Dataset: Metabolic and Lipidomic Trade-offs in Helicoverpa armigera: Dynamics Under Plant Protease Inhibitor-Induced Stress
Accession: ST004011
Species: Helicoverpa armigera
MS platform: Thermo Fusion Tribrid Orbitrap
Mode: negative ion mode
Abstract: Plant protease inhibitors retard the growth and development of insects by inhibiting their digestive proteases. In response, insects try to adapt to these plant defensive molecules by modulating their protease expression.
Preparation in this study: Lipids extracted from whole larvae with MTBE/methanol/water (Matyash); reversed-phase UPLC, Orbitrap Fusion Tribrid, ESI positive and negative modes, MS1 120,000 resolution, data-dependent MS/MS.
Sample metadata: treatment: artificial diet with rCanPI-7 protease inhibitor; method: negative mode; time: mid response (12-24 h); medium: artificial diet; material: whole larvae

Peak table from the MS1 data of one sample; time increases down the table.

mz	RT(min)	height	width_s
338.198	0.89	1.5e4	96
367.208	0.89	1.4e4	12
369.229	0.89	1.4e4	18
439.247	0.89	1.4e4	14
565.145	0.89	1.4e4	12
503.228	0.89	1.3e4	9
363.195	0.89	1.1e4	18
485.240	0.89	1.0e4	14
473.277	0.92	8.5e4	12
315.218	0.92	8.3e4	12
661.493	0.92	7.4e4	7
657.461	0.92	7.1e4	11
484.304	0.92	6.8e4	12
365.211	0.92	5.0e4	14
507.249	0.92	4.9e4	11
395.221	0.92	4.9e4	12
362.173	0.92	4.0e4	9
985.504	0.92	4.0e4	12
532.290	0.92	2.9e4	11
299.198	0.92	2.9e4	11
357.229	0.92	2.9e4	18
681.458	0.92	2.4e4	9
414.250	0.92	2.3e4	18
332.241	0.92	2.1e4	12
289.181	0.92	1.9e4	12
329.256	0.92	1.7e4	7
473.240	0.92	1.6e4	16
587.418	0.92	1.5e4	7
509.286	0.92	1.5e4	11
566.278	0.92	1.5e4	9
465.272	0.92	1.4e4	12
939.498	0.92	1.4e4	11
559.386	0.92	1.4e4	9
427.234	0.92	1.3e4	20
401.255	0.92	1.3e4	21
606.354	0.92	1.1e4	7
413.218	0.92	9.7e3	20
354.229	0.92	9.4e3	9
368.245	0.92	9.3e3	9
400.271	0.95	9.1e4	12
457.245	0.95	8.0e4	11
329.247	0.95	7.6e4	9
312.082	0.95	5.7e4	20
331.114	0.95	5.5e4	20
293.050	0.95	5.0e4	12
395.256	0.95	4.4e4	20
521.298	0.95	4.4e4	11
399.237	0.95	4.4e4	14
355.213	0.95	4.1e4	18
506.286	0.95	3.2e4	14
447.167	0.95	3.1e4	9
395.206	0.95	3.1e4	14
441.262	0.95	3.0e4	11
405.265	0.95	2.9e4	7
611.285	0.95	2.7e4	16
311.187	0.95	2.6e4	12
271.192	0.95	2.5e4	18
536.264	0.95	2.3e4	18
305.176	0.95	2.3e4	16
411.287	0.95	2.2e4	7
429.159	0.95	2.2e4	9
486.320	0.95	2.1e4	9
270.172	0.95	2.0e4	16
451.271	0.95	1.9e4	9
373.224	0.95	1.9e4	16
247.044	0.95	1.8e4	11
641.465	0.95	1.7e4	7
449.256	0.95	1.6e4	12
439.271	0.95	1.5e4	18
487.255	0.95	1.5e4	14
329.250	0.95	1.5e4	14
489.217	0.95	1.4e4	11
679.443	0.95	1.3e4	9
301.166	0.95	1.2e4	9
459.224	0.95	1.0e4	18
392.230	0.95	9.5e3	9
367.213	0.95	9.4e3	11
323.148	0.95	9.3e3	9
291.197	0.98	4.1e4	12
407.221	0.98	3.2e4	11
353.197	0.98	2.6e4	16
571.223	0.98	1.8e4	7
370.260	0.98	1.6e4	11
296.187	0.98	1.5e4	14
639.450	0.98	1.2e4	7
390.242	0.98	1.1e4	12
590.248	0.98	1.0e4	9
428.152	0.98	1.0e4	11
479.266	0.98	9.8e3	16
348.896	0.98	9.6e3	23
452.303	1.01	9.5e4	11
253.145	1.01	5.1e4	12
465.209	1.01	2.8e4	14
600.353	1.01	2.5e4	9
357.265	1.01	2.3e4	20
281.176	1.01	2.3e4	21
309.171	1.01	1.9e4	43
449.232	1.01	1.7e4	18
325.164	1.01	1.6e4	11
516.264	1.01	1.5e4	12
447.216	1.01	1.5e4	12
540.330	1.01	1.3e4	9
497.081	1.01	1.3e4	12
514.249	1.01	1.2e4	9
266.076	1.01	1.2e4	23
497.304	1.01	1.1e4	9
402.287	1.04	7.2e4	12
313.202	1.04	5.2e4	16
585.041	1.04	2.0e4	9
392.258	1.04	2.0e4	11
222.050	1.04	1.9e4	25
373.179	1.04	1.7e4	9
273.208	1.04	1.5e4	9
353.234	1.04	1.3e4	41
396.259	1.04	9.9e3	16
295.192	1.04	9.9e3	34
646.299	1.04	9.6e3	7
423.235	1.04	9.5e3	30
471.231	1.07	5.4e4	12
374.246	1.07	4.7e4	11
399.203	1.07	4.1e4	20
493.290	1.07	2.3e4	11
262.075	1.07	2.0e4	7
343.250	1.07	1.9e4	14
457.216	1.07	1.7e4	9
465.250	1.07	1.7e4	11
501.271	1.07	1.4e4	16
355.250	1.07	1.4e4	37
499.329	1.07	1.4e4	25
503.243	1.07	1.3e4	11
339.218	1.07	1.3e4	32
648.315	1.07	1.3e4	12
401.995	1.07	1.2e4	21
497.313	1.07	1.2e4	23
532.234	1.07	1.2e4	7
416.884	1.07	1.2e4	16
399.193	1.07	1.1e4	11
300.182	1.07	1.1e4	7
358.025	1.07	1.0e4	34
587.037	1.07	1.0e4	9
591.260	1.07	1.0e4	12
561.094	1.07	1.0e4	12
457.281	1.10	7.0e4	14
531.282	1.10	6.1e4	9
478.319	1.10	4.9e4	18
659.262	1.10	3.3e4	18
421.237	1.10	3.3e4	21
477.308	1.10	3.2e4	12
509.238	1.10	3.2e4	11
297.208	1.10	2.6e4	18
369.240	1.10	2.3e4	20
513.272	1.10	1.8e4	11
385.260	1.10	1.7e4	21
268.779	1.10	1.6e4	76
264.935	1.10	1.5e4	27
515.306	1.10	1.5e4	11
290.038	1.10	1.5e4	16
417.183	1.10	1.4e4	7
450.196	1.10	1.4e4	7
542.345	1.10	1.4e4	11
346.178	1.10	1.3e4	9
503.287	1.10	1.1e4	20
446.292	1.10	1.1e4	16
514.303	1.10	1.1e4	7
479.277	1.10	1.0e4	7
471.260	1.10	1.0e4	45
458.240	1.13	7.4e4	11
480.261	1.13	5.4e4	11
555.228	1.13	5.1e4	12
523.157	1.13	3.5e4	11
419.221	1.13	3.1e4	12
387.276	1.13	2.7e4	12
463.232	1.13	2.1e4	11
325.214	1.13	1.8e4	18
689.428	1.13	1.5e4	7
523.312	1.13	1.1e4	11
236.106	1.13	1.1e4	21
373.193	1.13	9.4e3	7
372.185	1.13	9.2e3	7
423.253	1.16	5.8e4	12
707.476	1.16	4.7e4	9
404.208	1.16	2.9e4	14
547.259	1.16	2.5e4	12
492.334	1.16	2.2e4	14
301.158	1.16	1.7e4	9
543.228	1.16	1.6e4	16
283.138	1.16	1.4e4	9
567.259	1.19	5.3e4	11
299.223	1.19	4.2e4	14
267.114	1.19	3.0e4	9
450.271	1.19	1.6e4	12
335.223	1.19	1.4e4	12
699.507	1.19	1.3e4	11
488.275	1.19	1.3e4	14
387.194	1.19	1.2e4	25
446.240	1.19	1.1e4	9
613.301	1.19	1.1e4	18
501.279	1.22	6.5e4	16
395.185	1.22	6.2e4	14
521.217	1.22	5.2e4	9
494.290	1.22	4.3e4	16
492.238	1.22	4.1e4	12
475.211	1.22	3.7e4	9
387.287	1.22	2.6e4	9
540.249	1.22	2.5e4	9
516.296	1.22	2.5e4	9
311.237	1.22	2.3e4	18
531.160	1.22	2.0e4	20
254.177	1.22	1.6e4	14
599.148	1.22	1.4e4	16
499.172	1.22	1.4e4	16
545.244	1.22	1.4e4	18
423.268	1.22	1.3e4	9
369.182	1.22	1.0e4	21
311.205	1.22	1.0e4	11
396.240	1.22	9.8e3	23
556.262	1.22	9.6e3	16
447.198	1.25	6.5e4	18
347.200	1.25	5.4e4	20
448.175	1.25	4.8e4	11
410.141	1.25	4.7e4	20
545.163	1.25	4.4e4	11
513.092	1.25	4.0e4	11
463.173	1.25	3.3e4	20
437.255	1.25	2.8e4	11
697.410	1.25	2.7e4	11
515.186	1.25	2.6e4	16
470.196	1.25	2.5e4	11
394.146	1.25	2.3e4	16
593.303	1.25	2.1e4	14
645.436	1.25	2.0e4	14
745.224	1.25	1.9e4	16
627.250	1.25	1.9e4	14
535.314	1.25	1.8e4	14
643.224	1.25	1.5e4	9
441.182	1.25	1.4e4	23
417.169	1.25	1.2e4	9
568.211	1.25	1.2e4	9
605.407	1.25	1.1e4	14
321.063	1.25	1.1e4	12
583.174	1.25	1.1e4	21
389.255	1.25	1.0e4	23
623.454	1.28	8.0e4	16
559.262	1.28	5.1e4	11
729.250	1.28	4.1e4	14
582.343	1.28	3.8e4	14
677.236	1.28	3.2e4	11
593.252	1.28	2.6e4	11
575.236	1.28	2.0e4	11
469.318	1.28	1.8e4	20
523.320	1.28	1.7e4	16
685.262	1.28	1.7e4	12
847.582	1.28	1.6e4	7
678.291	1.28	1.4e4	14
600.340	1.28	1.3e4	9
509.169	1.28	9.7e3	25
474.263	1.31	9.0e4	11
456.146	1.31	4.9e4	20
411.149	1.31	4.1e4	20
363.255	1.31	3.6e4	11
311.232	1.31	3.4e4	18
608.223	1.31	2.7e4	19
459.264	1.31	2.5e4	12
699.426	1.31	2.5e4	9
333.136	1.31	2.1e4	11
641.465	1.31	1.9e4	23
556.210	1.31	1.6e4	16
481.246	1.31	1.5e4	11
797.238	1.31	1.4e4	18
709.492	1.31	1.4e4	9
813.212	1.31	1.2e4	12
508.252	1.31	1.2e4	11
583.271	1.31	1.1e4	7
523.213	1.31	1.0e4	7
424.307	1.31	1.0e4	18
651.233	1.31	9.3e3	16
384.276	1.34	5.0e4	16
510.285	1.34	3.8e4	16
579.395	1.34	2.8e4	11
349.197	1.34	1.6e4	21
737.535	1.34	1.6e4	9
624.197	1.34	1.4e4	14
424.248	1.34	1.4e4	7
586.241	1.34	1.3e4	18
609.384	1.34	1.1e4	11
255.197	1.34	9.9e3	18
313.249	1.37	7.8e4	14
540.236	1.37	6.6e4	18
312.068	1.37	5.3e4	11
647.452	1.37	5.0e4	11
425.267	1.37	4.9e4	14
396.161	1.37	4.0e4	14
453.323	1.37	3.3e4	16
376.235	1.37	3.2e4	12
398.255	1.37	3.1e4	12
398.216	1.37	3.1e4	14
422.232	1.37	3.0e4	14
607.423	1.37	2.9e4	11
702.472	1.37	2.9e4	9
490.291	1.37	2.2e4	14
815.526	1.37	2.0e4	9
506.252	1.37	1.7e4	16
564.235	1.37	1.7e4	14
468.238	1.37	1.5e4	16
450.298	1.37	1.4e4	11
371.281	1.37	1.4e4	14
929.503	1.37	1.4e4	11
468.309	1.37	1.3e4	12
633.382	1.37	1.3e4	7
381.115	1.37	1.3e4	11
409.271	1.37	1.2e4	16
436.282	1.37	1.2e4	12
440.152	1.37	1.2e4	16
656.397	1.37	1.1e4	9
692.185	1.37	1.0e4	18
569.326	1.37	9.7e3	20
518.276	1.37	9.6e3	11
345.184	1.37	9.3e3	18
435.297	1.40	7.3e4	12
704.488	1.40	7.0e4	11
413.165	1.40	5.8e4	14
365.141	1.40	4.5e4	14
611.400	1.40	4.1e4	12
371.198	1.40	3.7e4	14
532.269	1.40	3.3e4	14
472.248	1.40	3.2e4	16
382.260	1.40	3.2e4	18
443.197	1.40	2.5e4	16
473.222	1.40	2.2e4	12
359.244	1.40	1.8e4	14
665.441	1.40	1.6e4	7
426.217	1.40	1.4e4	11
854.482	1.40	1.4e4	11
495.204	1.40	1.4e4	9
429.220	1.40	1.3e4	11
676.211	1.40	1.3e4	18
549.275	1.40	1.2e4	7
703.538	1.40	1.2e4	7
715.440	1.40	1.1e4	12
411.216	1.40	1.1e4	14
876.464	1.40	1.0e4	11
397.200	1.43	8.2e4	14
313.251	1.43	7.9e4	7
412.157	1.43	5.3e4	18
533.176	1.43	3.9e4	14
313.254	1.43	2.6e4	16
272.036	1.43	2.5e4	11
313.222	1.43	2.3e4	9
391.226	1.43	2.2e4	14
511.185	1.43	2.0e4	12
313.260	1.43	1.6e4	9
313.258	1.43	1.6e4	14
479.302	1.43	1.4e4	14
581.274	1.43	1.4e4	14
558.278	1.43	1.3e4	18
314.892	1.43	1.3e4	9
437.268	1.43	1.3e4	11
496.305	1.43	1.2e4	16
339.229	1.43	1.2e4	18
387.172	1.43	1.1e4	11
469.243	1.43	1.0e4	27
498.254	1.43	1.0e4	12
517.202	1.46	6.1e4	12
465.188	1.46	4.4e4	16
451.271	1.46	3.8e4	12
585.189	1.46	2.7e4	14
458.162	1.46	2.3e4	20
717.455	1.46	2.1e4	11
579.173	1.46	1.6e4	12
377.195	1.46	1.6e4	14
345.211	1.46	1.4e4	18
439.185	1.46	1.3e4	16
653.177	1.46	1.3e4	14
573.246	1.46	1.3e4	9
433.129	1.46	1.2e4	14
487.247	1.46	1.1e4	9
454.131	1.46	1.1e4	16
391.262	1.49	8.5e4	12
267.197	1.49	3.9e4	18
516.274	1.49	2.9e4	12
502.258	1.49	2.7e4	14
560.300	1.49	2.3e4	16
601.163	1.49	1.9e4	14
301.239	1.49	1.8e4	21
669.151	1.49	1.1e4	14
394.297	1.49	9.5e3	12
405.242	1.52	7.5e4	12
384.936	1.52	2.7e4	14
378.919	1.52	2.6e4	14
394.892	1.52	1.9e4	11
481.318	1.52	1.9e4	28
452.923	1.52	1.9e4	11
332.922	1.52	1.7e4	12
400.910	1.52	1.6e4	11
270.779	1.52	1.4e4	92
450.264	1.52	1.4e4	11
432.261	1.52	1.4e4	11
421.237	1.52	1.3e4	11
376.263	1.52	1.2e4	9
520.911	1.52	1.1e4	7
